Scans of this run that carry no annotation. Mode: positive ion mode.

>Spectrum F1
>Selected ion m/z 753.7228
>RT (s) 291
peak_mz       norm. int.
201.1235      100
173.1278      68
429.2431      28
411.2343      24
291.1661      21
241.0525      19
338.1343      19
372.1889      18
215.1390      18
285.1465      18
280.1106      17
342.2147      17
440.1422      17
174.1353      17
634.1019      16
503.2133      16
622.2499      15
333.1333      15
515.7880      15
599.8400      15
452.2301      15
497.0343      15

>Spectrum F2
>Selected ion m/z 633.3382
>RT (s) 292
peak_mz       norm. int.
633.3354      100
630.3361      23
630.8347      16
437.2363      13
133.0893      11
631.3293      9
393.2052      8
243.1190      8
305.1598      8
155.0715      7
331.2193      6
631.8173      6
385.6561      6
136.0771      6
481.2596      6
438.2485      6
129.1050      5
549.2756      5
464.1263      5
586.3140      5
151.0812      5
287.1417      5

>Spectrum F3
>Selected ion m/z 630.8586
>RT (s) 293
peak_mz       norm. int.
133.0880      100
485.2457      94
484.2400      62
229.1518      53
393.2158      53
120.0808      49
155.0706      46
305.1591      46
609.3069      44
210.1126      43
217.1009      43
195.1225      42
194.0775      40
199.0930      40
349.1793      39
185.1228      37
357.1440      35
345.1000      34
467.2330      34
456.2611      33
137.0621      32
437.2195      32

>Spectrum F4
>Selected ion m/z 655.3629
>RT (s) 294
peak_mz       norm. int.
653.3389      100
652.3452      94
652.8383      92
177.1109      59
133.0860      53
438.2323      47
144.0726      46
261.1334      42
239.1480      40
393.2110      39
217.1066      36
137.0567      34
306.1630      34
609.3120      32
406.1336      32
229.1535      31
391.1221      29
210.1134      29
331.1770      29
349.1859      28
221.1039      28
303.1373      28

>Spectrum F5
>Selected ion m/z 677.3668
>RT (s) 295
peak_mz       norm. int.
677.3640      100
674.8586      34
675.3447      20
350.1532      19
229.1526      17
365.0091      17
675.2436      17
133.0852      16
186.1551      16
437.2363      15
192.0289      15
645.2828      15
653.3419      15
170.1321      15
269.1060      15
305.1969      15
393.1558      15
525.2828      15
371.2293      14
497.8012      14
155.0750      14
526.3022      14

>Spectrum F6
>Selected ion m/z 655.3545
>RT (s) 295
peak_mz       norm. int.
655.3538      100
652.3441      26
133.0867      16
652.8411      14
305.1543      10
393.2048      10
653.3382      9
120.0787      9
307.1623      8
349.1825      8
229.1529      7
391.1120      7
195.1237      6
263.1366      6
302.1050      6
173.0955      6
177.1128      6
152.0479      6
439.6797      6
223.1645      6
155.0722      6
217.1048      6

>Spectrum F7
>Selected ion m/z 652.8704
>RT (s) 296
peak_mz       norm. int.
133.0862      100
437.2308      61
393.2070      52
261.1298      48
187.0984      39
325.1136      39
482.2324      39
373.1797      36
305.1605      35
481.2695      35
470.7534      34
375.2084      33
349.1844      32
529.2618      31
357.0703      31
482.2835      30
320.0060      30
50.9935       29
334.1310      28
244.1308      28
303.1402      27
229.1525      26

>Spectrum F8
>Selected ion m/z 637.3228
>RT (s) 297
peak_mz       norm. int.
344.1723      100
343.1639      43
637.3235      34
345.1742      23
469.2574      16
512.2381      11
470.2573      8
346.1786      6
513.2416      6
396.2274      5
329.1486      4

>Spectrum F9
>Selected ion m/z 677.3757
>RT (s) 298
peak_mz       norm. int.
674.3592      100
675.3610      86
437.2333      75
674.8553      70
133.0886      47
261.1312      47
177.1120      43
275.1329      36
481.2543      33
228.1179      33
239.1455      33
137.0577      32
393.2076      32
675.8608      32
349.1826      31
377.1894      31
383.1688      31
305.1557      30
503.2513      30
217.1040      29
331.1768      28
77.0903       27

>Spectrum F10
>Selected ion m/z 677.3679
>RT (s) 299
peak_mz       norm. int.
677.3649      100
674.8607      17
674.3563      16
133.0839      11
675.3641      9
437.2350      7
151.0373      6
287.1421      6
175.0977      5
654.3464      5
217.1149      5
652.3475      5
293.1622      5
393.2057      4
473.2440      4
229.1498      4
349.1913      4
422.0255      4
261.1302      4
463.2449      4
251.1272      4
526.2777      4

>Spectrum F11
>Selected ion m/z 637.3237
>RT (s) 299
peak_mz       norm. int.
344.1719      100
637.3256      44
343.1653      43
512.2417      17
345.1803      16
469.2584      12
120.0803      11
513.2346      8
121.0873      8
353.2158      7
229.1609      7
180.1020      6
510.2088      6
470.2691      6
177.0571      6
287.1400      6
279.1635      6
346.1834      6
199.1453      6
235.1046      6
198.0808      5
112.0895      5

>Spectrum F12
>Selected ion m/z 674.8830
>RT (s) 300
peak_mz       norm. int.
133.0867      100
177.1134      69
437.2362      47
341.1504      46
287.1499      38
111.0443      35
301.1268      31
243.1278      31
327.2004      31
323.0954      30
120.0810      29
261.1283      28
415.2583      27
331.1870      25
377.1977      25
609.2735      25
166.0973      25
673.2924      24
393.2060      24
481.2583      24
215.1394      23
525.3071      23

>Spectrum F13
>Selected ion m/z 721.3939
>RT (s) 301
peak_mz       norm. int.
721.3867      100
305.1473      14
177.1123      13
349.1734      12
718.9502      12
133.0864      12
655.3356      11
301.1145      11
229.1026      11
261.1286      11
243.1167      10
137.0567      10
155.0678      10
446.1348      9
173.1846      9
210.1261      9
107.0547      9
369.1494      9
488.2027      9
673.3904      9
145.0829      9
407.7382      9

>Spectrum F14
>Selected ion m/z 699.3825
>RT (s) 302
peak_mz       norm. int.
699.3787      100
696.3670      14
133.0871      13
481.2594      9
696.8788      7
349.1845      6
177.1115      6
437.2339      6
569.3010      5
697.3672      5
393.2109      5
305.1560      5
353.0742      5
113.0592      4
199.0977      4
350.1734      4
137.0568      4
181.0863      4
229.1572      3
357.2097      3
549.2877      3
522.2661      3

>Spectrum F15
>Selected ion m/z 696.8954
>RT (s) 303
peak_mz       norm. int.
481.2605      100
133.0858      97
305.1576      74
525.2866      53
177.1128      51
283.1735      47
131.0723      44
243.1178      41
393.2058      41
437.2298      40
137.0591      36
463.2697      35
233.1667      32
199.1003      31
125.0616      30
129.1002      30
229.1529      29
479.2493      29
570.3104      27
263.1336      27
161.0805      26
155.0693      26

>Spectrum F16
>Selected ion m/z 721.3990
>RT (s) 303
peak_mz       norm. int.
721.3928      100
718.3915      32
133.0875      26
718.8836      18
718.3827      12
481.2581      8
177.1167      8
719.3857      7
565.2058      7
243.1171      7
199.0976      6
155.0705      6
200.1592      6
130.0656      5
184.1402      5
334.1839      5
287.1415      5
305.1534      5
689.9971      5
440.1341      5
289.0942      5
292.1201      5

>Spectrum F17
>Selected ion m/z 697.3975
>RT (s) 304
peak_mz       norm. int.
133.0872      100
155.0695      39
111.0461      34
243.1209      31
393.2070      29
239.1519      28
695.4557      26
157.0866      25
109.0649      24
230.0948      24
287.1529      23
129.1029      23
313.1667      23
437.2410      23
331.1750      22
419.2230      22
99.0420       22
436.0526      22
353.1485      21
113.0592      20
375.1994      20
305.1634      20

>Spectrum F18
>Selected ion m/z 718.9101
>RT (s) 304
peak_mz       norm. int.
133.0857      100
481.2562      99
177.1108      82
221.1343      70
349.1853      63
309.1740      58
303.1317      58
305.1555      54
696.3576      54
437.2389      53
525.2900      52
438.2313      52
155.0720      46
265.1751      44
397.2222      40
331.1798      39
393.2102      39
716.3459      39
131.0713      38
376.1908      38
306.1621      37
682.3741      36

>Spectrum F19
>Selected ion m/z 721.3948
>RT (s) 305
peak_mz       norm. int.
721.3920      100
718.3878      17
133.0873      14
137.0585      9
481.2562      9
99.0434       7
718.8805      7
126.0891      7
393.2074      6
261.1281      6
437.2344      6
243.1278      6
287.1497      6
696.3814      6
719.3259      6
303.1685      5
628.3138      5
719.3943      5
217.1030      5
367.0932      5
120.0830      5
321.1722      5

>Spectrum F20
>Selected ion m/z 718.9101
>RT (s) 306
peak_mz       norm. int.
481.2598      100
133.0873      97
437.2289      83
305.1555      66
177.1115      64
287.1488      59
168.0991      58
261.1287      56
569.3135      55
110.0720      55
213.1621      52
113.0631      44
155.0694      44
131.0771      41
349.1760      40
350.1897      40
482.2848      39
217.1019      38
365.1327      38
263.1319      36
322.1875      35
525.2930      35

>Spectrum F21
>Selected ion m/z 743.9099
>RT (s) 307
peak_mz       norm. int.
743.9062      100
133.0859      34
741.4020      15
740.9021      14
393.2086      12
740.3918      11
437.2345      10
177.1107      8
741.9214      8
741.8831      8
525.2902      7
263.1278      6
377.1313      6
526.2925      6
549.2943      6
179.1147      6
199.1004      5
257.0489      5
468.2424      5
609.3083      5
137.0582      5
349.1805      5

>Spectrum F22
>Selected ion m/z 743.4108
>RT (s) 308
peak_mz       norm. int.
743.4026      100
740.3923      12
740.9041      12
177.1108      11
437.2381      11
155.0701      10
741.3965      10
133.0860      10
481.2511      9
175.0989      8
419.2238      7
375.2011      7
593.3396      7
287.1445      6
569.3250      6
144.0718      6
298.1129      6
349.1700      6
270.1833      5
741.8978      5
469.2490      5
257.1234      5

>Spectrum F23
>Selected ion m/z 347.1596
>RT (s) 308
peak_mz       norm. int.
255.1127      100
225.0795      43
240.0904      41
227.1178      39
297.1248      27
182.0960      21
238.0908      21
256.1144      21
228.0918      20
252.1014      19
239.0820      18
269.1279      17
312.1255      15
244.1211      15
243.1138      15
159.0784      15
215.0382      15
210.0922      12
241.1287      12
209.1057      12
242.1044      12
301.1476      12

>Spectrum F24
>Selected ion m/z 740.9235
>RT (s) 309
peak_mz       norm. int.
133.0880      100
155.0687      96
177.1124      72
283.1763      60
270.1848      52
261.1341      52
437.2322      44
569.3280      43
208.0678      42
526.2667      40
177.0590      40
111.0460      37
187.1429      36
393.2045      36
153.0987      36
570.3100      35
591.3105      35
305.1578      35
482.2831      34
367.0857      34
648.2657      34
527.3017      33

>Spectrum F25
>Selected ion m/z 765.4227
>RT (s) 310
peak_mz       norm. int.
765.4152      100
133.0866      20
762.4055      20
177.1122      15
763.4073      10
762.9120      9
763.9182      8
393.2064      7
287.1505      7
199.0932      5
741.3925      5
217.1019      5
375.2036      5
437.2375      5
525.2899      5
707.8712      5
498.4445      5
742.3777      5
526.2986      5
653.1229      5
349.1805      5
305.1577      4

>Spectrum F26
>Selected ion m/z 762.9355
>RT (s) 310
peak_mz       norm. int.
133.0865      100
481.2611      69
305.1519      63
525.2851      58
177.1105      57
437.2362      52
419.2286      39
137.0606      39
159.0937      39
613.3449      37
199.0935      37
186.0900      36
135.0741      35
131.0742      35
283.1840      35
431.1393      35
349.1853      33
438.2356      33
191.0871      33
569.3147      32
523.2581      32
113.0626      31

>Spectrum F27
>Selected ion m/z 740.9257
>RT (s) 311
peak_mz       norm. int.
133.0860      100
177.1120      56
155.0732      39
111.0449      38
199.0975      36
215.1398      32
243.1253      31
291.1641      30
137.0603      30
175.0928      29
243.1743      28
273.2237      26
408.1527      25
595.3242      25
283.1812      23
135.0742      23
309.1986      23
381.1823      23
593.3486      23
738.2867      23
349.1851      22
391.1955      22

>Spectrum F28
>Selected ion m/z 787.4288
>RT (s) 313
peak_mz       norm. int.
787.4330      100
784.9264      35
133.0874      27
785.4186      21
155.0710      19
525.2885      19
261.1408      18
481.2680      16
305.1555      13
784.4290      13
657.3731      13
177.1136      13
569.3069      12
472.1605      11
613.3328      9
221.1314      9
349.1823      9
306.1563      8
651.3469      8
236.1329      8
606.4159      8
175.1022      8

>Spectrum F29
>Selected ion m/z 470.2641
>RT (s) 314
peak_mz       norm. int.
345.1792      100
470.2664      73
346.1822      24
344.1737      19
468.2509      17
180.1019      17
303.1661      15
343.1608      15
273.2215      13
255.2107      13
177.0598      11
166.0838      11
194.1049      10
285.1573      10
347.1832      10
126.0942      9
345.1150      9
199.1795      8
152.0697      8
297.1677      8
440.2495      8
414.3311      8

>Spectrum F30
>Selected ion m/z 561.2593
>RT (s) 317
peak_mz       norm. int.
423.0830      100
255.2123      60
441.0938      47
363.0624      38
424.0856      20
261.0270      18
263.0578      16
345.0515      15
381.0750      13
561.2595      13
161.1334      13
277.0009      12
379.0349      12
256.2118      12
471.2260      12
399.3264      11
442.0931      11
279.0401      11
147.1175      10
481.2629      10
315.2334      9
219.0210      9

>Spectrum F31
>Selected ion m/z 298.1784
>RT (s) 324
peak_mz       norm. int.
285.1598      100
166.0858      75
126.0920      48
213.1394      45
286.1626      38
271.1455      37
152.0709      33
212.1291      33
226.1445      31
124.0756      30
272.1499      29
160.0770      27
270.1380      27
211.1232      26
180.1034      26
225.1385      24
178.0848      23
108.0807      16
214.1387      16
122.0974      15
267.1477      13
269.1301      13

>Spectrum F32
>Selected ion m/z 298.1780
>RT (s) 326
peak_mz       norm. int.
285.1590      100
166.0865      73
272.1513      58
178.0864      46
212.1286      45
213.1393      40
126.0912      37
134.0971      36
225.1385      34
226.1416      31
180.0983      29
211.1226      27
270.1330      26
152.0701      25
127.0958      25
108.0801      23
286.1593      23
122.0968      20
148.0749      20
287.1609      20
224.1328      19
160.0782      18

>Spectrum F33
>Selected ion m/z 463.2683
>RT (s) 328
peak_mz       norm. int.
463.2686      100
195.1114      42
144.0795      41
320.1951      28
444.3166      22
454.2445      21
207.1153      18
309.0847      17
416.7294      17
145.0749      16
151.0788      16
344.1779      16
141.1001      15
170.0621      15
338.2399      15
225.9375      14
369.2138      14
326.1572      14
461.2933      14
180.1036      14
338.1910      14
140.1149      14

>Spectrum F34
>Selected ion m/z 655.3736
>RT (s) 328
peak_mz       norm. int.
498.2599      100
466.2310      48
499.2580      44
591.3197      22
617.3278      21
301.1528      21
373.1728      18
618.3377      15
315.1716      14
398.2131      14
387.1581      13
316.1691      13
467.2470      12
202.0855      12
500.2715      12
187.9957      11
530.1741      11
492.2553      11
468.2466      11
344.1295      10
312.0412      10
508.2422      10

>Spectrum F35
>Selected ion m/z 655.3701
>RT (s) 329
peak_mz       norm. int.
498.2594      100
499.2567      45
591.3105      22
466.2300      20
467.2372      17
492.2422      16
229.1566      15
592.3199      15
280.1071      14
468.2396      14
106.0655      14
301.1526      13
406.2134      12
193.1018      12
439.1935      12
438.1882      12
373.1714      11
464.2288      11
617.3377      11
393.2007      10
265.1068      10
343.1768      10

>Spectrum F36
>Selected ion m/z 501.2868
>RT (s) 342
peak_mz       norm. int.
501.2860      100
376.1992      48
346.1534      36
375.1585      32
194.0840      23
345.1436      23
209.1070      19
152.0698      19
183.1112      18
377.2164      18
285.1255      18
290.1800      18
151.0894      16
347.1657      16
136.0771      16
375.1963      15
273.1244      15
333.1596      15
215.1577      14
247.9181      14
296.1051      14
231.0756      14

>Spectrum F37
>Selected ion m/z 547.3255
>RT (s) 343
peak_mz       norm. int.
298.1662      100
547.3268      67
422.2401      61
272.1515      43
297.1571      42
423.2429      29
299.1688      26
255.1456      16
545.3356      12
321.1089      12
120.0815      11
177.0573      9
187.1164      9
490.2946      9
198.1478      9
468.2076      9
311.1849      9
339.1035      9
429.2921      9
84.0814       8
164.0704      8
368.1327      8

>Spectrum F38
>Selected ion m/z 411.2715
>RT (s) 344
peak_mz       norm. int.
411.2719      100
359.2408      29
121.0651      28
351.2556      24
287.1326      22
148.0425      19
313.1960      19
188.0764      19
107.0504      18
288.1551      18
270.1667      17
376.1361      16
129.1457      16
351.3090      16
233.1165      15
254.1303      15
107.0894      15
295.2002      15
296.9880      15
143.9834      15
153.0691      15
132.1013      15

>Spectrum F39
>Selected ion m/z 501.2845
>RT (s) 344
peak_mz       norm. int.
501.2896      100
345.1414      54
375.2025      30
273.1198      24
377.1978      23
295.1447      22
376.2035      22
145.0300      22
293.1210      20
303.1686      19
152.0663      19
174.1143      18
297.8245      18
346.1436      17
375.1761      17
468.1990      16
499.2541      16
180.1003      16
145.1138      15
159.0821      15
173.0849      15
271.0746      15

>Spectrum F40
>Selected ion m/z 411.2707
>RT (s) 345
peak_mz       norm. int.
411.2695      100
351.2479      21
341.2340      16
358.2355      12
152.0674      12
318.1559      11
240.1214      10
362.1249      9
147.0912      9
119.0896      9
121.0288      9
145.0612      8
343.4072      8
97.0653       8
339.0121      8
140.9160      8
295.1140      8
341.1052      8
364.1400      8
136.0740      7
137.0449      7
155.0676      7

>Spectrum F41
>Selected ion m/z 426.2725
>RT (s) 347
peak_mz       norm. int.
301.1906      100
426.2719      37
302.1929      30
272.1547      16
126.0933      12
122.0951      11
134.0947      10
178.0865      9
300.1820      9
187.0456      9
234.0490      8
345.0960      7
199.1479      7
104.8896      7
275.0435      7
212.0692      7
152.0501      7
193.0963      7
303.1533      7
309.0495      7
281.2927      6
276.0994      6

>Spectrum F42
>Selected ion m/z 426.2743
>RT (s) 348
peak_mz       norm. int.
301.1860      100
300.1809      37
426.2719      33
173.1246      27
302.1915      22
272.1491      20
338.1082      17
344.1438      16
363.6920      16
267.1410      15
291.1080      15
137.0587      15
330.7328      15
362.7904      15
283.1747      15
161.1355      14
225.1579      14
303.1719      14
346.6707      14
116.0784      14
211.0745      14
222.0933      14

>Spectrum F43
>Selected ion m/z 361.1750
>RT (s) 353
peak_mz       norm. int.
255.1089      100
297.1242      77
301.1162      64
316.1450      38
269.1299      38
285.1177      35
257.1244      33
210.1152      31
241.0954      28
224.0943      28
329.1526      27
267.1096      26
283.1055      26
253.1389      25
268.1175      25
237.1019      25
166.0882      25
314.1220      25
239.1135      23
253.0983      23
302.1314      23
256.1187      23

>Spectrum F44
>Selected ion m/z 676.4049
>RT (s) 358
peak_mz       norm. int.
676.4059      100
551.3232      22
552.3136      14
617.1412      12
303.1638      10
177.0580      10
609.4634      8
229.1624      8
259.1408      8
155.0711      8
674.3756      8
185.0869      8
413.7841      8
303.1374      7
182.0876      7
180.1091      7
451.0764      7
236.1367      7
345.2081      7
586.7957      7
672.5739      7
129.1050      7

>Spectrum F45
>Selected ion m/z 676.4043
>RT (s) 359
peak_mz       norm. int.
676.4085      100
551.3193      29
343.1748      21
303.1630      19
386.2343      19
147.0453      18
645.2849      17
259.1454      15
468.2589      15
180.1028      14
258.7500      14
426.2435      14
381.6805      13
155.0676      13
215.1195      12
203.1170      12
216.1044      12
260.1511      12
294.0526      12
345.1352      12
458.5032      12
511.1835      12

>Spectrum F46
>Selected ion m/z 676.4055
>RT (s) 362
peak_mz       norm. int.
676.4059      100
112.0915      25
299.1328      24
673.2651      21
485.0707      18
316.2157      17
193.1294      17
307.0922      17
552.3179      17
255.2574      16
477.7220      16
387.1445      16
259.2011      16
289.1445      15
570.1685      15
392.1512      14
110.0740      14
297.0154      14
533.2746      14
126.0941      14
169.0488      14
241.0678      14

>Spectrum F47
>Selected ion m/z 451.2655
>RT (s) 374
peak_mz       norm. int.
451.2671      100
349.2355      51
391.1011      17
312.1008      15
407.2781      15
373.2295      15
418.2263      15
325.1502      15
275.1723      14
391.2404      13
120.0808      13
178.0882      12
213.0953      11
338.1671      11
350.2404      11
358.1827      11
121.0980      11
200.0635      11
215.1547      11
193.0989      10
198.1422      10
256.1282      10

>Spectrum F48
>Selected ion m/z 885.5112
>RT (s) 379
peak_mz       norm. int.
885.5093      100
760.4332      23
267.1691      21
155.0645      21
490.2063      19
761.4313      19
411.9142      18
759.4119      17
758.3880      17
469.2565      17
488.1883      16
632.9506      16
390.6528      16
715.2119      15
190.1301      15
646.1461      15
873.5242      15
883.4840      15
88.8964       15
368.1257      15
621.3770      15
655.1102      15

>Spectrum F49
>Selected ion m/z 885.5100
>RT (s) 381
peak_mz       norm. int.
885.5139      100
883.4980      23
761.4407      20
534.1192      15
141.0551      14
697.7240      13
774.9096      13
187.0890      13
440.2750      13
760.3902      13
416.4772      13
877.6454      13
120.0785      13
277.1341      13
173.0873      12
229.0972      12
245.0466      12
658.2324      12
631.3710      12
177.0505      11
411.3494      11
519.1122      11

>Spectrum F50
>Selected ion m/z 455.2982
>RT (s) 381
peak_mz       norm. int.
455.2930      100
438.2740      23
258.2130      18
272.1369      18
333.6565      18
130.0666      17
259.1483      17
412.0108      17
148.0456      16
447.2553      16
246.1650      16
188.1508      15
216.1586      15
436.1721      15
179.0719      15
226.0656      15
342.1738      15
325.1606      15
231.1235      14
261.1664      14
265.1163      14
148.0109      14

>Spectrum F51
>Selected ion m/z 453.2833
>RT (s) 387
peak_mz       norm. int.
453.2831      100
393.2585      31
351.2539      22
157.0605      15
144.0803      12
394.2594      12
140.9327      10
342.1011      10
334.1041      10
451.2650      10
173.9911      9
117.0573      9
329.1702      9
140.1009      9
199.0809      9
322.3252      9
176.0924      9
233.0500      9
95.0510       9
341.2405      9
314.2258      8
394.9121      8

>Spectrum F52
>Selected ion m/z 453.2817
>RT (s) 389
peak_mz       norm. int.
453.2809      100
393.2615      14
351.2516      8
374.2906      8
301.1545      6
376.2522      5
193.1213      5
95.0851       5
352.2588      4
213.1647      4
144.1004      4
375.2471      4
157.0626      4
324.6953      4
304.9783      4
451.2731      4
180.1075      4
269.1888      4
366.2369      4
333.1054      4
173.0756      3
341.2338      3

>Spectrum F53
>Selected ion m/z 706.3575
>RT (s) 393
peak_mz       norm. int.
706.3567      100
581.2736      29
644.0106      14
155.0724      13
582.2762      12
289.0059      10
470.2655      10
583.2643      10
584.2775      9
179.1890      9
361.1530      9
492.2990      9
119.0470      9
591.3099      9
400.0473      9
416.1908      8
414.1812      8
370.2148      8
317.2061      8
703.3276      8
287.0796      8
137.0634      8

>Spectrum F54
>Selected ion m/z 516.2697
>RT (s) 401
peak_mz       norm. int.
359.1593      100
345.1461      98
484.2430      72
346.1479      47
485.2523      26
361.1675      24
152.1068      22
360.1644      22
273.1231      18
319.1389      12
285.1170      11
514.3127      11
188.0682      10
271.1152      10
467.2362      9
301.1429      9
333.1790      8
348.1660      8
469.2135      8
110.0657      8
283.1127      7
344.9190      7

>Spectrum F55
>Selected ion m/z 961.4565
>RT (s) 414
peak_mz       norm. int.
818.3627      100
961.4575      65
177.0539      64
155.0694      47
411.1530      41
819.3744      40
785.4052      34
820.3651      33
145.0314      32
560.2560      28
624.3083      27
543.2177      24
537.2281      23
544.2167      23
178.0583      22
536.2385      22
687.3048      22
625.2978      21
642.3128      19
582.2852      19
499.2262      18
697.6250      18

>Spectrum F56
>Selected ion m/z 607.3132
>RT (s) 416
peak_mz       norm. int.
289.1533      100
484.2403      39
271.1425      37
293.1861      36
317.1477      34
168.1019      32
166.0884      27
150.0902      26
229.1278      25
126.1008      19
277.1493      19
361.7049      19
401.2968      18
526.4161      18
229.1877      17
465.7333      17
359.1625      17
272.1043      16
300.1366      16
173.1293      16
162.0352      16
590.3049      16

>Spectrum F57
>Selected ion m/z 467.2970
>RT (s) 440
peak_mz       norm. int.
467.2980      100
175.1468      17
365.2650      16
366.2721      16
389.2749      15
199.1479      14
425.2121      13
366.7161      12
282.1369      12
398.9828      11
140.9962      11
300.2547      11
444.1085      11
143.0844      11
213.0982      11
148.1345      11
425.0974      11
236.0330      11
304.2634      11
279.1798      10
258.1781      10
357.2052      10

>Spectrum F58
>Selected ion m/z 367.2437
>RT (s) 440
peak_mz       norm. int.
177.0553      100
145.0293      48
161.0612      16
285.1105      13
149.0596      11
264.1797      11
310.1838      11
137.0612      10
137.0796      10
146.0357      9
123.0900      9
194.1585      9
253.0914      9
178.0558      8
193.0660      8
305.1482      8
204.0474      8
125.0174      8
132.0121      7
303.1999      7
225.1612      7
249.1118      7

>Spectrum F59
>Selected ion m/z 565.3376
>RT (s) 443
peak_mz       norm. int.
291.1694      100
273.1586      83
150.0913      37
292.1769      30
275.1772      28
247.1812      28
274.1639      26
148.0754      19
122.0971      16
246.1650      16
245.1658      15
281.1064      14
565.3447      14
422.2304      13
440.2619      12
109.0858      11
421.2315      10
233.1684      10
120.0853      10
165.0961      10
108.0792      10
345.0891      10

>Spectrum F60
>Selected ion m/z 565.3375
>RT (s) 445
peak_mz       norm. int.
291.1701      100
273.1601      67
150.0905      58
275.1751      50
122.0977      37
148.0764      30
440.2580      23
565.3329      20
294.1861      20
563.3208      18
245.1600      18
274.1656      17
291.2512      17
177.0521      17
271.1449      16
107.0744      15
149.0866      15
292.1767      13
331.0504      12
245.2049      12
465.2507      11
297.1566      11

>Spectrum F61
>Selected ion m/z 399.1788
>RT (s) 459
peak_mz       norm. int.
399.1771      100
163.1134      17
149.0605      15
284.2549      15
159.1177      14
177.0514      13
341.1448      13
223.0623      12
234.1562      11
126.0922      11
163.1509      10
268.9567      10
238.2507      10
133.1051      10
111.1217      10
360.0370      10
93.0675       9
257.0964      9
185.1237      9
110.0660      9
257.0703      9
262.1352      9

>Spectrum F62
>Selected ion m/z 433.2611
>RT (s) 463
peak_mz       norm. int.
119.0863      100
135.0811      71
137.0455      68
107.0857      46
415.2660      35
433.2625      26
299.1342      23
263.1238      22
145.1022      22
251.1753      20
215.1789      18
136.0873      18
159.1187      17
355.2260      17
413.3032      17
133.0670      17
211.1392      17
129.0542      16
373.2198      15
109.1007      15
299.2374      15
153.0329      15

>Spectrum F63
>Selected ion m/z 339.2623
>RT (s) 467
peak_mz       norm. int.
147.0454      100
255.1009      59
177.0555      57
145.0303      52
119.0506      45
195.0831      34
223.0751      29
146.0300      22
149.0582      22
117.0339      21
157.1098      18
294.0988      17
275.1672      16
208.1062      15
111.0801      15
171.0495      15
143.0675      15
116.8966      15
191.0341      15
315.1122      14
319.2293      14
143.0841      14

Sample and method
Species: Homo sapiens
Mass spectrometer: maXis
Study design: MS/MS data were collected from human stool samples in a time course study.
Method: maXis instrument, MS/MS
Material: stool
Study: Human Stool Study from Human Stool
